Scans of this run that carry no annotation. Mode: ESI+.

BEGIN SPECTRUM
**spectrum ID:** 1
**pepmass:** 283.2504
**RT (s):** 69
m/z abundance
111.1458 25
113.1040 18
123.1246 19
125.1126 16
135.1439 18
153.0872 30
173.1082 16
175.1033 88
201.1323 20
205.0759 100
206.0849 20
247.1566 43
263.0745 46
265.1364 42
END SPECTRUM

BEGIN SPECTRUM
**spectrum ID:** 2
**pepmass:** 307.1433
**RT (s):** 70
m/z abundance
179.1010 34
193.0656 39
207.8655 32
213.0529 47
242.0427 86
252.8971 41
259.0531 37
271.0147 35
271.8681 38
282.9631 38
287.0268 70
288.1374 100
289.0786 61
290.1189 33
END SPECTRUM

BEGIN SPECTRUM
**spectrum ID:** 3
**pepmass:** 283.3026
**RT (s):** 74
m/z abundance
111.1104 15
113.0991 17
123.1408 22
135.1013 19
153.0883 25
159.1336 19
175.0753 67
205.0845 100
206.0785 17
220.0656 16
229.0760 17
247.1944 35
263.0770 31
265.1249 38
END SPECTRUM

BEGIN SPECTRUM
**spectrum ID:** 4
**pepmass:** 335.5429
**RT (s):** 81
m/z abundance
190.9944 37
209.8969 14
246.1792 17
259.1096 22
265.1454 13
267.0307 100
291.9496 15
301.1382 23
303.2657 13
306.8812 15
317.0339 58
318.0510 40
319.3234 25
329.9906 13
END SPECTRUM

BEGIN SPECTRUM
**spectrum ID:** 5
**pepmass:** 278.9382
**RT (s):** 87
m/z abundance
121.0791 16
148.9876 15
189.0526 85
201.1423 17
207.0457 39
213.0304 29
215.1608 22
223.0971 15
231.1154 17
243.1323 27
259.1272 51
260.0241 28
261.0689 100
261.2226 21
END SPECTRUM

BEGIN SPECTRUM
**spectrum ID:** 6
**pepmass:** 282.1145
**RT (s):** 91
m/z abundance
163.1302 4
177.0900 4
180.0635 20
180.9835 7
205.0763 100
206.1044 15
220.0422 13
221.1183 5
231.0387 14
235.0980 8
247.1532 15
263.0906 30
264.0527 7
265.1492 12
END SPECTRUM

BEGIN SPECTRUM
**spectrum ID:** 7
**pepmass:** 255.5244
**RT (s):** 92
m/z abundance
162.9983 4
173.1536 8
195.0550 5
199.0530 4
207.0199 5
209.0355 3
213.0738 10
217.1784 4
218.9371 3
236.1050 7
237.0770 100
238.0397 12
END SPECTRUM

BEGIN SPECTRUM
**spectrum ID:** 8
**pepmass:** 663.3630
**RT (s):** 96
m/z abundance
495.2207 46
496.2690 20
551.2748 96
552.2084 45
552.3318 10
580.6478 9
607.3158 100
608.2349 17
608.5231 11
615.3595 10
615.7297 8
616.7637 11
646.1547 13
647.0303 8
END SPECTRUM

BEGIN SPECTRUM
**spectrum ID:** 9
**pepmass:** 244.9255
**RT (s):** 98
m/z abundance
120.0660 100
131.0074 26
183.0891 65
189.0222 29
198.0531 26
199.1729 36
215.1097 79
216.9559 51
217.1564 90
219.9421 19
221.9908 29
225.0908 55
226.1180 26
226.9972 68
END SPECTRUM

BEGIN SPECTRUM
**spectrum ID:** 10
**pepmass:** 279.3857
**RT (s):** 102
m/z abundance
109.1125 16
152.9880 17
163.0943 36
180.0614 30
189.0947 57
205.0574 31
207.0808 82
215.1290 20
219.1116 36
225.0875 16
243.0892 65
244.1566 16
261.0996 100
262.0991 25
END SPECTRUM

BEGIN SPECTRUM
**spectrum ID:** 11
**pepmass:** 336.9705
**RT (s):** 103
m/z abundance
209.0633 100
263.0923 8
267.0455 22
289.0644 8
298.9732 21
300.9744 20
305.1141 9
307.1015 11
317.0094 66
317.7000 14
318.0556 21
318.9979 63
319.2934 15
319.9554 12
END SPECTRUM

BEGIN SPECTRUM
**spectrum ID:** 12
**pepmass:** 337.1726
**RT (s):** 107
m/z abundance
209.0638 85
209.9958 10
261.0728 22
263.1013 12
267.0134 46
286.9690 13
299.0015 27
300.9860 28
305.0677 15
317.0147 63
317.3775 9
317.9941 46
318.9897 100
319.9756 20
END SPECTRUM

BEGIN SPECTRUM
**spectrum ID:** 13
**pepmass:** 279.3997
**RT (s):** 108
m/z abundance
153.1047 19
163.0658 16
165.0524 27
175.1374 13
179.0953 15
189.0469 45
205.0672 31
207.0386 46
215.0925 13
219.0470 19
233.2077 12
243.0566 43
260.0462 13
261.1157 100
END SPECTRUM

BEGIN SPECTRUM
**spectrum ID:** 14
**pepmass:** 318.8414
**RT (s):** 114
m/z abundance
190.1592 3
277.0680 7
283.1080 8
287.0009 34
288.0784 6
288.9910 32
299.0091 100
299.3555 6
299.9834 13
301.0129 68
302.0416 15
END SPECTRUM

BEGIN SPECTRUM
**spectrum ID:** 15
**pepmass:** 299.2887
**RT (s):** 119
m/z abundance
130.1642 17
180.0500 45
185.9799 31
186.9054 35
239.0475 14
256.9557 51
258.0250 27
262.0482 12
263.1172 35
279.1965 18
280.0495 100
281.0956 93
282.1029 23
283.1130 43
END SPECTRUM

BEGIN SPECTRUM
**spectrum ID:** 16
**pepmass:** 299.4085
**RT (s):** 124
m/z abundance
180.0583 41
185.9530 22
186.9179 20
220.0013 11
221.0259 11
239.0602 11
244.0656 9
257.0193 11
257.9083 12
263.2206 12
280.0639 100
281.0293 70
282.0124 12
283.1573 32
END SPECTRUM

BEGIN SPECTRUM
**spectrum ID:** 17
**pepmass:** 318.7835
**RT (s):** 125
m/z abundance
156.1239 13
208.9666 20
217.0384 13
231.0439 17
265.0952 14
277.1097 86
283.0945 22
286.9485 26
289.0447 26
299.0385 100
299.2449 28
300.0301 43
301.0628 97
302.0492 50
END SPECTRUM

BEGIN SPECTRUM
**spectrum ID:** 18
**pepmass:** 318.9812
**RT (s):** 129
m/z abundance
209.0874 11
259.0954 12
277.0560 78
277.3222 22
278.0971 13
283.0778 33
287.0632 13
299.0585 55
299.2676 16
299.9710 18
300.2100 13
301.1209 85
302.0714 100
302.9289 17
END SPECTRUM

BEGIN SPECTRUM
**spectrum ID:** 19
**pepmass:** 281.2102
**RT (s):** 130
m/z abundance
180.0480 16
203.0456 5
205.0654 100
206.0864 10
220.0735 22
221.0168 5
231.0982 14
243.0953 10
245.1721 7
247.1804 12
261.0801 23
263.1061 26
264.0779 7
265.2150 5
END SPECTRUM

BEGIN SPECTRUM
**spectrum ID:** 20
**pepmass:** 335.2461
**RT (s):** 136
m/z abundance
145.1156 21
205.0723 38
245.0921 18
263.9966 16
271.1468 14
275.1218 21
277.0637 100
289.1151 14
304.0535 14
313.0168 18
316.1176 12
316.9852 86
317.9937 15
320.2534 12
END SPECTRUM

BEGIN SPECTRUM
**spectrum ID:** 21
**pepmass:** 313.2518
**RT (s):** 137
m/z abundance
173.1499 11
177.0629 10
189.1475 15
191.0709 19
221.0951 28
233.0800 10
239.1293 14
259.0486 11
277.1086 100
278.0840 17
279.0690 30
295.0816 47
296.1119 18
297.1334 17
END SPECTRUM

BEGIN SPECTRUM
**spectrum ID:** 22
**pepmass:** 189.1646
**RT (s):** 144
m/z abundance
114.9467 5
127.0842 16
133.0553 25
142.8919 14
143.0552 10
147.1362 11
155.0531 8
159.1190 12
161.0714 39
163.9282 25
168.9052 28
169.9960 14
171.0365 100
173.9565 21
END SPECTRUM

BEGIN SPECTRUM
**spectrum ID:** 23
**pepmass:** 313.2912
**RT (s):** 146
m/z abundance
143.0964 19
163.1335 22
187.1174 27
189.0656 17
191.0635 19
197.1523 16
209.0970 45
215.1805 24
233.2021 17
243.0290 17
261.1258 80
277.1205 100
295.0798 24
296.0588 32
END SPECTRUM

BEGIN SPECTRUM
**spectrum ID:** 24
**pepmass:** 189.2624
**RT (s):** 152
m/z abundance
114.9557 33
128.8962 17
141.0531 12
143.0070 70
143.9888 9
145.1465 15
145.9590 30
147.0295 38
159.8655 13
161.1185 100
163.9067 14
168.0385 39
168.9950 22
171.0995 79
END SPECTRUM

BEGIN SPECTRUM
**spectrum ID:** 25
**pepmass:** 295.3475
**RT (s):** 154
m/z abundance
147.0501 33
149.0464 18
157.0772 17
163.1150 24
173.0637 50
189.1038 60
191.0368 25
205.0514 100
213.1148 19
231.0891 16
241.0641 27
251.1339 33
259.0740 66
277.1087 60
END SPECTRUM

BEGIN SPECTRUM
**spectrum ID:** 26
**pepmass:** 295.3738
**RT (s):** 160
m/z abundance
147.0994 30
149.0527 14
161.0958 18
163.0807 19
173.0299 37
189.0691 58
191.0309 28
197.1161 16
205.0430 100
240.9963 15
251.0930 43
259.0809 58
277.1033 51
278.1178 15
END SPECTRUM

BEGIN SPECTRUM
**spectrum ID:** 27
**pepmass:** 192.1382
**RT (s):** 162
m/z abundance
145.1159 15
147.9905 19
149.8970 11
159.9595 9
172.0617 5
174.0202 100
175.1153 10
189.8654 13
END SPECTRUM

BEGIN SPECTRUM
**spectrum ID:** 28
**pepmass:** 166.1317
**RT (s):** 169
m/z abundance
118.0869 41
124.0730 100
136.0734 3
146.1093 67
END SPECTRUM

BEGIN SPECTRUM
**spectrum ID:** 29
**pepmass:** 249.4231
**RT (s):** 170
m/z abundance
107.1457 11
123.1140 22
125.1470 10
151.0587 23
161.1039 11
171.0904 13
173.1241 10
175.1151 14
185.1136 27
187.1262 11
189.1151 17
203.1508 30
213.1133 31
231.1087 100
END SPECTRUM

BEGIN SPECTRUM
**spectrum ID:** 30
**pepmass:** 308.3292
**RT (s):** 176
m/z abundance
105.1046 28
157.0715 18
171.0514 30
183.0836 29
185.1411 85
195.0765 76
203.1175 24
212.0831 18
213.0917 95
230.1871 47
231.0896 100
248.1077 63
249.0919 23
290.1656 31
END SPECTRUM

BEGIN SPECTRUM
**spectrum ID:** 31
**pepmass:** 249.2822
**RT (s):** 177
m/z abundance
107.1362 10
123.1218 17
125.0826 9
133.1698 8
151.0712 15
161.0795 6
173.1112 9
185.1214 19
187.0870 13
189.1728 10
195.0966 8
203.1430 24
213.0877 21
231.1240 100
END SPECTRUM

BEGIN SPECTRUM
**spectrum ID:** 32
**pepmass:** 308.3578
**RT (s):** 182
m/z abundance
143.0985 18
171.1241 31
183.1352 20
185.1386 45
195.0847 73
203.1340 23
213.0884 88
214.0997 16
230.1329 33
231.1215 100
248.1500 59
249.0992 34
266.1143 31
290.1011 31
END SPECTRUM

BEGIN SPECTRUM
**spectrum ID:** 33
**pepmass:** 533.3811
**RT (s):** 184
m/z abundance
203.1089 49
249.0330 46
251.1054 43
469.9908 65
472.1381 48
479.0892 51
496.1318 82
497.9891 52
498.9761 54
507.3234 46
514.1000 77
514.5292 46
514.9749 100
517.1139 66
END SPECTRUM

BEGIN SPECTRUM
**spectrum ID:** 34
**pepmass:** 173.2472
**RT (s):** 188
m/z abundance
111.0220 12
125.1287 92
131.0217 100
135.1174 39
143.1446 57
148.9906 54
153.0739 3
END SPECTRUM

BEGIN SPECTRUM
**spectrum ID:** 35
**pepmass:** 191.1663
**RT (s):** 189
m/z abundance
132.9907 12
143.0200 10
147.0548 29
155.0446 15
159.1156 21
160.9908 15
161.9825 52
163.0889 7
171.1637 20
171.9588 9
173.0888 100
END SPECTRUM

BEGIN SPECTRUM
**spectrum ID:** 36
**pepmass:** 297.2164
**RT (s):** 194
m/z abundance
147.0916 3
153.0959 11
187.0565 5
197.1127 10
205.0609 8
207.1515 6
215.1369 10
225.1115 21
243.0701 100
244.0938 13
261.1003 49
262.0809 3
277.0763 4
279.0939 10
END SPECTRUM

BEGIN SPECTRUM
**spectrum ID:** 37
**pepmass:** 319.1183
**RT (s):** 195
m/z abundance
178.0304 36
190.9961 19
193.0019 14
249.0255 52
251.1096 16
271.1357 17
272.0952 16
283.1131 56
289.1428 28
290.0837 18
299.1252 99
300.0834 52
301.1016 100
302.1130 20
END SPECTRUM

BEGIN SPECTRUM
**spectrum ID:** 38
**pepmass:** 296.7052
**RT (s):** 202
m/z abundance
173.0290 22
187.0635 12
189.0812 100
190.1534 12
191.0532 13
205.0488 45
231.0900 12
243.1285 32
251.1337 24
259.1147 85
261.0948 30
277.1190 88
278.1811 16
279.1163 33
END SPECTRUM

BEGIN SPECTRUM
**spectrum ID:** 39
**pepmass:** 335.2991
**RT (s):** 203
m/z abundance
205.0164 14
233.0217 16
245.0768 22
261.0372 87
263.1024 12
277.1228 49
292.0845 11
305.0871 100
306.2090 12
307.9996 10
315.1118 25
316.0508 12
317.1397 25
318.0988 19
END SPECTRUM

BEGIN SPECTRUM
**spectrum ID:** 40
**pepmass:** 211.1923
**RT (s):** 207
m/z abundance
125.0006 9
145.1469 11
146.9282 8
151.0395 10
154.1487 10
167.0700 11
175.0497 8
179.1781 7
182.8035 6
183.1195 6
191.0778 53
191.9900 44
193.0749 100
194.0784 14
END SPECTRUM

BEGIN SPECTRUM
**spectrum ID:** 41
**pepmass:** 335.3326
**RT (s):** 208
m/z abundance
211.1123 35
247.0291 32
250.0901 37
261.0287 40
263.0516 33
277.1401 41
291.0769 100
303.0526 43
305.0551 36
306.0236 55
316.0864 39
317.0846 79
317.9484 45
319.1118 29
END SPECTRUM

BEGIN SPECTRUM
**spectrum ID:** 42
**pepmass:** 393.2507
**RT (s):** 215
m/z abundance
204.0788 3
216.0562 29
217.0138 3
300.0792 100
301.1099 21
333.0972 6
343.0950 8
361.0907 29
375.1112 38
376.0988 4
END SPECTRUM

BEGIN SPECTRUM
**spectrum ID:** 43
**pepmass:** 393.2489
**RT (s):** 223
m/z abundance
149.0163 16
216.0730 27
268.0931 20
269.1789 16
300.0480 100
301.0344 24
333.0257 25
343.0411 16
357.0976 23
361.0999 21
373.1929 17
374.0827 35
375.0956 73
376.1449 19
END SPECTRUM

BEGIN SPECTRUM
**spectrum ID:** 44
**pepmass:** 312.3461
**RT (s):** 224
m/z abundance
117.1263 6
145.0789 71
146.1237 7
175.0646 4
176.1049 4
177.0441 100
178.0550 10
188.0245 59
188.9936 6
295.0743 5
END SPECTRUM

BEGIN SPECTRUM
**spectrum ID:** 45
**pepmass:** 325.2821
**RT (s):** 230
m/z abundance
109.0847 19
111.1285 37
123.1272 20
139.1124 23
153.1146 26
159.0971 20
175.1199 43
187.0943 77
201.0877 70
211.0860 21
217.0944 29
229.1105 78
247.0964 100
307.1101 88
END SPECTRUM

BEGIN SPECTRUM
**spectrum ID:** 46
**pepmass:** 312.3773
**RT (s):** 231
m/z abundance
145.1101 76
177.0494 100
188.0607 69
189.0776 60
205.0589 14
224.9873 14
247.1120 39
259.0996 33
266.0133 13
275.1039 21
277.0838 34
293.1339 64
293.9752 22
295.0326 61
END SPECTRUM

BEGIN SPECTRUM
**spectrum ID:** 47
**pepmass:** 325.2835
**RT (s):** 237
m/z abundance
111.1302 30
123.1123 20
125.0891 22
139.0664 21
145.1005 32
159.1194 22
175.0989 25
187.1152 47
201.1150 50
211.0704 37
229.1118 80
247.0849 95
289.1293 21
307.0977 100
END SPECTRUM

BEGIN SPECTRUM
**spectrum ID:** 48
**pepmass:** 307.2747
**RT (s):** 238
m/z abundance
145.1390 14
157.1359 20
159.1296 36
169.1226 17
171.1255 20
173.1381 26
183.1446 28
187.1248 22
199.0874 31
201.1316 27
211.1147 27
229.0807 49
247.0899 100
289.0915 16
END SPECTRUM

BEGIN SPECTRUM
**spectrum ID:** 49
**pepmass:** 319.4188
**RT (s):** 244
m/z abundance
171.1014 14
175.0667 13
215.9456 13
216.1573 12
225.1557 19
234.0137 13
242.1886 11
243.0895 16
246.1179 15
252.0676 30
261.0650 100
276.9757 12
301.0759 36
302.0716 20
END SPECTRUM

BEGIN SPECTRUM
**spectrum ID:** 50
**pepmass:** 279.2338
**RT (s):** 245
m/z abundance
145.1174 8
159.0781 6
161.0839 5
171.0688 12
173.0872 100
175.0795 8
191.0560 6
197.0972 5
215.1029 8
222.9752 7
233.1650 6
243.1188 27
261.1210 64
262.0629 6
END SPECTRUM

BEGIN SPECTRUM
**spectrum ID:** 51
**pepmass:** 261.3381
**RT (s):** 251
m/z abundance
147.0800 46
159.1109 22
173.1299 15
175.0968 21
177.1035 12
187.0804 26
189.1477 27
201.1021 16
203.0977 17
205.0481 100
215.1265 25
217.0935 28
233.1244 16
243.1029 75
END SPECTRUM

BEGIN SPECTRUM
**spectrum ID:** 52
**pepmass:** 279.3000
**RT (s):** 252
m/z abundance
163.0866 16
175.0860 13
189.0958 11
193.1030 11
197.1388 12
201.1339 13
205.0960 23
207.0890 13
215.1142 23
221.0909 14
223.0954 28
243.0954 39
261.1095 100
262.1164 16
END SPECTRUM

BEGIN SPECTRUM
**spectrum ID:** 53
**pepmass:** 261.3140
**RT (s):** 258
m/z abundance
145.1279 18
147.0844 42
159.1006 18
173.1024 22
175.1056 22
187.0838 25
189.0833 26
197.1100 16
201.0909 23
205.0721 83
215.1029 42
217.0999 23
233.0842 20
243.0665 100
END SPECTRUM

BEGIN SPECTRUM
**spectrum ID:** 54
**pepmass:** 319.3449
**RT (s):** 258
m/z abundance
179.0917 10
205.0464 9
213.9980 8
220.0792 8
227.0256 8
245.0302 38
246.0453 8
257.9871 10
261.1164 9
262.0439 10
289.1257 32
290.2269 8
301.0862 100
302.0660 46
END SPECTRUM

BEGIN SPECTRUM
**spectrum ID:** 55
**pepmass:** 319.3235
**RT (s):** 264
m/z abundance
179.0091 12
203.0739 12
204.9993 16
227.0967 13
232.0393 16
245.0512 32
261.1059 18
271.1231 14
273.0760 11
289.1203 61
299.0365 16
300.1628 18
301.0903 100
302.1423 24
END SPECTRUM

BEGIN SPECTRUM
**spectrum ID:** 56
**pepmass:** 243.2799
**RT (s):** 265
m/z abundance
135.1059 20
147.0795 29
159.0595 24
171.0619 40
173.0945 26
185.1306 20
187.0819 40
197.0696 41
199.0815 31
201.0672 52
207.1576 25
215.1474 100
223.0289 22
225.0818 75
END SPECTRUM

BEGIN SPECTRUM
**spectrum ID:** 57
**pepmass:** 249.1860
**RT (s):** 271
m/z abundance
145.1122 16
147.1198 14
153.0481 15
161.1037 13
163.0690 50
175.0766 22
185.1330 17
189.1071 48
193.0858 30
201.1054 11
203.1115 34
213.1323 16
229.0594 11
231.1105 100
END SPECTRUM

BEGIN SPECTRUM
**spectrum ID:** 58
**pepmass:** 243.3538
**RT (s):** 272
m/z abundance
135.1385 11
147.0575 16
159.0933 13
171.0902 8
173.1765 12
183.0439 13
187.1092 31
197.1192 49
199.0190 8
201.0699 19
207.0896 34
215.1862 42
223.0997 8
225.1157 100
END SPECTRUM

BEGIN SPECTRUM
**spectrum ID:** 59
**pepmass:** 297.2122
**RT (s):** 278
m/z abundance
107.0867 4
161.1280 5
171.0605 4
179.0919 4
191.1712 5
205.0953 17
223.0965 7
241.0649 100
242.0452 7
243.0894 6
261.1501 9
279.1074 21
END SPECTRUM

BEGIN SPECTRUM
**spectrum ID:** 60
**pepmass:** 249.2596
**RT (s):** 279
m/z abundance
123.1498 8
145.0738 10
161.0805 12
163.0260 11
175.0702 19
185.0690 14
189.1123 21
193.0703 8
203.1097 8
213.0946 16
219.0703 17
229.1515 49
230.1304 8
231.0734 100
END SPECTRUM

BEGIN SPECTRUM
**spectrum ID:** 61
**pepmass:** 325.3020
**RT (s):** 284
m/z abundance
121.0789 18
135.1141 23
157.1093 11
171.1596 11
187.1371 19
199.1427 14
201.0988 25
211.0899 14
217.0441 26
229.0731 48
247.0679 100
248.0954 15
265.1173 16
307.0971 29
END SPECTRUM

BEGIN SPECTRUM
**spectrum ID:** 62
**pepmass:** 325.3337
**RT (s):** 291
m/z abundance
109.0828 16
121.0756 25
159.1110 19
187.1419 16
199.0783 17
201.0873 24
211.0797 24
217.0873 32
229.0762 58
247.0893 100
248.1045 21
265.0908 20
307.0934 46
308.0825 22
END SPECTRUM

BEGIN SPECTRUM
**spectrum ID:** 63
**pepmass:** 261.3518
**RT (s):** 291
m/z abundance
137.0688 96
143.1191 41
145.1069 56
147.1031 40
149.0743 33
159.0967 54
173.0213 34
183.1000 56
197.0986 34
201.0828 47
205.0428 43
215.1311 73
225.0682 34
243.0830 100
END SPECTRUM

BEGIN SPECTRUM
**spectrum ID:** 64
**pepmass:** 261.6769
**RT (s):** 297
m/z abundance
119.0998 34
137.1225 61
147.1113 25
169.0967 29
173.0962 47
183.1053 29
197.0873 62
201.1567 40
205.0213 28
215.0881 25
224.1631 50
225.1132 42
242.1415 37
243.1202 100
END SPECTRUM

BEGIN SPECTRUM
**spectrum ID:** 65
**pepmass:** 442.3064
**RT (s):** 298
m/z abundance
131.1354 13
157.1044 12
159.1393 14
177.0870 16
189.1055 16
199.1707 21
203.1256 14
217.1557 27
227.1399 26
245.1318 100
263.1180 40
389.1873 16
407.1380 19
425.1917 12
END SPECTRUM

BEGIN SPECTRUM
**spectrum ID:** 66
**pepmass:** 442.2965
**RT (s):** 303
m/z abundance
131.1034 13
157.1605 10
159.1335 15
173.1030 11
189.0583 13
199.1811 20
203.0690 13
217.1774 19
227.1362 22
245.1288 100
263.1451 40
389.1292 17
407.1212 13
425.1528 12
END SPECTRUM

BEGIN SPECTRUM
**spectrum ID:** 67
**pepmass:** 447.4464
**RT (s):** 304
m/z abundance
169.0775 6
185.0280 6
201.0105 43
203.0296 100
214.9926 7
285.0732 20
331.1700 5
347.2315 6
378.0174 11
403.1593 80
404.1149 24
405.1158 6
429.2032 13
431.2251 8
END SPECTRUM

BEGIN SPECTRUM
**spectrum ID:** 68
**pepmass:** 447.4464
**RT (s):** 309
m/z abundance
185.0410 4
200.9917 31
203.0020 100
204.0200 5
214.9637 5
285.1301 16
361.0418 6
378.0077 6
403.1133 86
404.1241 13
405.1389 5
416.0609 22
428.0579 5
429.1266 7
END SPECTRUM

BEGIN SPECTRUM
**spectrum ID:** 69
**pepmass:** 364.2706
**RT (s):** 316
m/z abundance
175.1117 4
203.0597 100
204.0712 15
292.0576 3
293.0914 4
318.0477 4
320.0939 5
321.0550 38
322.0766 8
336.0809 10
346.1033 3
END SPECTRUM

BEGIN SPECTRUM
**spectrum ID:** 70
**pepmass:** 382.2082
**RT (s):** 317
m/z abundance
153.0031 14
193.0712 11
203.0909 18
204.0342 6
221.0977 100
222.0485 11
286.0724 5
321.0432 7
336.0795 7
339.0859 8
354.0698 15
363.1461 5
364.0555 29
365.0990 9
END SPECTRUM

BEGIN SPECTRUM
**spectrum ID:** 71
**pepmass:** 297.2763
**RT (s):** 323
m/z abundance
151.1041 7
177.1191 22
179.1174 8
193.1215 14
195.1219 7
203.0983 10
205.0926 57
211.0741 19
223.0613 49
241.0603 11
243.1190 11
261.1372 100
262.0991 8
279.1313 51
END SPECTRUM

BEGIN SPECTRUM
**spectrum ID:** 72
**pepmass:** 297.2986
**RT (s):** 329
m/z abundance
139.1517 10
151.1297 11
177.1167 24
190.0917 16
193.0642 12
203.0865 17
205.0843 51
211.0890 19
223.0657 52
233.1029 10
241.0678 13
243.0957 12
261.1042 100
279.1104 50
END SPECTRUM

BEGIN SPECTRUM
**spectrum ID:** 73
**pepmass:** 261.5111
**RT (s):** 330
m/z abundance
121.0968 14
145.1174 16
163.0876 33
187.0397 17
189.1121 22
197.0929 23
201.0679 30
205.0291 100
207.1601 25
215.0876 15
217.0858 18
225.1604 46
242.1562 49
243.1121 80
END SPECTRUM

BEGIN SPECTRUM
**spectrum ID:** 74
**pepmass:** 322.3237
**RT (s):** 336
m/z abundance
145.1022 20
190.0650 14
205.1207 29
227.1031 26
244.1754 66
245.0988 22
261.1523 38
263.0878 60
286.1897 100
294.1656 21
302.1553 34
303.1321 44
304.1418 34
305.1026 25
END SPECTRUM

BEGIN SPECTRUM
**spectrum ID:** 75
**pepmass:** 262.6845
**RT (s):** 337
m/z abundance
123.1551 21
159.1143 10
185.0999 8
187.0896 8
189.1420 12
195.0956 16
199.1109 17
203.0855 8
204.1261 32
209.1210 9
217.1487 26
219.1396 56
227.1252 23
245.1150 100
END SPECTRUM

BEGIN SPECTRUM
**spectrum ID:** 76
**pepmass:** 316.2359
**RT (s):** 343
m/z abundance
105.1091 27
155.0732 69
156.0434 6
194.0602 47
197.0642 6
244.1057 14
245.0725 6
258.0265 8
270.0872 15
272.0673 10
273.0401 31
288.0557 15
298.0117 100
299.0442 12
END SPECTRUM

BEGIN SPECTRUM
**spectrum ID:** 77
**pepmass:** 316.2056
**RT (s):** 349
m/z abundance
105.1106 25
155.0365 71
156.0703 6
194.0373 36
211.0427 4
244.0966 12
245.0916 8
258.0563 5
270.1021 16
272.0895 9
273.0322 29
288.0455 10
298.0266 100
299.0339 14
END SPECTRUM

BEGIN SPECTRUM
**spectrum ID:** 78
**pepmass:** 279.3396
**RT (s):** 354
m/z abundance
145.1323 12
155.1251 4
171.0882 15
173.0903 100
174.1650 9
189.0644 5
201.1099 3
205.0318 5
207.1471 3
223.0540 3
233.1222 3
243.1032 17
261.1091 83
262.1061 8
END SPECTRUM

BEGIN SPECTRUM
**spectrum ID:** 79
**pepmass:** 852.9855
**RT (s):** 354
m/z abundance
380.3339 3
398.2783 22
399.3311 4
706.4197 100
707.3922 44
708.4204 9
END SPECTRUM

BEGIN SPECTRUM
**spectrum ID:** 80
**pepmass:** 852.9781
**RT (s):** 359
m/z abundance
380.4226 3
398.3025 20
399.2817 8
421.2366 4
454.1268 3
486.0669 4
560.4205 3
706.4265 100
707.3787 42
708.3433 9
END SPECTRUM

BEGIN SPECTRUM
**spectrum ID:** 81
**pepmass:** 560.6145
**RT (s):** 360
m/z abundance
398.3076 100
399.3157 56
499.1507 18
503.2185 21
505.1745 13
507.1636 12
515.0117 14
523.2602 16
524.2039 27
529.2009 15
541.1360 57
542.1959 37
543.2305 35
544.1729 27
END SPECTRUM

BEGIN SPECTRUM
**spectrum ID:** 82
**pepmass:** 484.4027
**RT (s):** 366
m/z abundance
143.0921 18
159.1321 20
171.0931 16
177.0985 15
187.1208 14
189.1655 23
199.1016 16
203.1473 26
204.9870 25
227.1539 41
245.1537 100
263.1013 52
449.1733 24
467.1902 26
END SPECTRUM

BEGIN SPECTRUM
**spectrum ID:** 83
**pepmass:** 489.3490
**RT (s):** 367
m/z abundance
227.0972 5
242.9738 24
245.0376 100
366.0912 13
381.2012 7
405.1411 7
420.1106 10
445.1236 38
446.1303 11
453.3125 8
454.1461 9
455.1909 6
470.0958 8
471.1888 26
END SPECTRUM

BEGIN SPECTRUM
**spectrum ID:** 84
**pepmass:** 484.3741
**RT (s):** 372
m/z abundance
159.1224 21
187.0658 31
199.0928 21
205.0520 28
217.1586 20
227.0761 23
245.1128 86
263.1155 51
431.2060 22
449.1727 48
465.1557 72
466.1471 22
467.1661 100
468.2719 24
END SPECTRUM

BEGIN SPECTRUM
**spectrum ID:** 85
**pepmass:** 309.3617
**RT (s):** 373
m/z abundance
109.1024 11
123.0841 20
159.1199 11
171.1505 6
173.1551 7
185.1062 10
203.1226 8
211.0595 25
213.0885 29
231.1297 100
232.0547 10
249.0906 24
291.1305 40
292.1935 12
END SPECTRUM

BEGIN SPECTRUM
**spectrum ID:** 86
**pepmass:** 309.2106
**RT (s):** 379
m/z abundance
121.1553 21
143.0958 93
157.0990 51
159.1115 39
161.0937 71
173.1072 26
175.1182 21
199.1423 87
211.1025 34
217.1084 100
231.1062 66
249.1477 23
290.1585 64
291.0880 35
END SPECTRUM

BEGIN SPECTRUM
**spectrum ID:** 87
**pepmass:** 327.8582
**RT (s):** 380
m/z abundance
121.0992 5
149.1651 4
177.1433 8
223.1452 4
248.1887 8
249.1474 4
266.1613 8
268.1978 3
292.1851 12
293.2367 7
308.2271 19
309.2393 24
310.2189 100
311.2108 19
END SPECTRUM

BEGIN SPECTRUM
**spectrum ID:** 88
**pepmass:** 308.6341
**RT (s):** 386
m/z abundance
159.1635 47
161.0573 24
173.1842 20
199.0929 43
211.0777 35
213.1164 37
217.0346 26
219.1436 27
231.0779 100
249.1203 38
277.1498 26
289.1917 45
290.2197 28
291.1387 70
END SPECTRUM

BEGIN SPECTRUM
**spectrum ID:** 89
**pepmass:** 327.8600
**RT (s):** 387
m/z abundance
106.1432 6
121.1416 8
147.1025 6
163.1509 7
177.1360 14
187.1268 6
203.0626 8
205.1758 13
248.1745 5
292.2094 20
308.2063 55
309.2253 15
310.1995 100
311.1371 6
END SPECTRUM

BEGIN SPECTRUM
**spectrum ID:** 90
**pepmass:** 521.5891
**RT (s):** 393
m/z abundance
202.0856 7
207.0467 4
220.0855 3
232.1241 12
340.1613 31
341.2257 10
358.1859 100
359.1559 21
360.1685 3
485.2960 3
502.1720 4
503.1552 41
504.1720 15
505.2067 8
END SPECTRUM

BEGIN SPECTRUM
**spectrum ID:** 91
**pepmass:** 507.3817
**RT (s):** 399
m/z abundance
171.1394 13
185.1754 16
189.0784 12
199.1461 18
227.1699 42
245.1490 73
263.1671 41
285.1769 13
421.2211 29
439.1991 16
453.2322 13
471.2662 30
489.2296 100
490.2466 25
END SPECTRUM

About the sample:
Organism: Fungi
Instrument: amaZon X
Preparation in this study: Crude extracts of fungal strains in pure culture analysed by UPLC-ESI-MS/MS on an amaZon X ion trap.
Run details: material: crude extract of pure fungal culture; method: UPLC-ESI-MS/MS, amaZon X; setting: root endosphere isolate
Data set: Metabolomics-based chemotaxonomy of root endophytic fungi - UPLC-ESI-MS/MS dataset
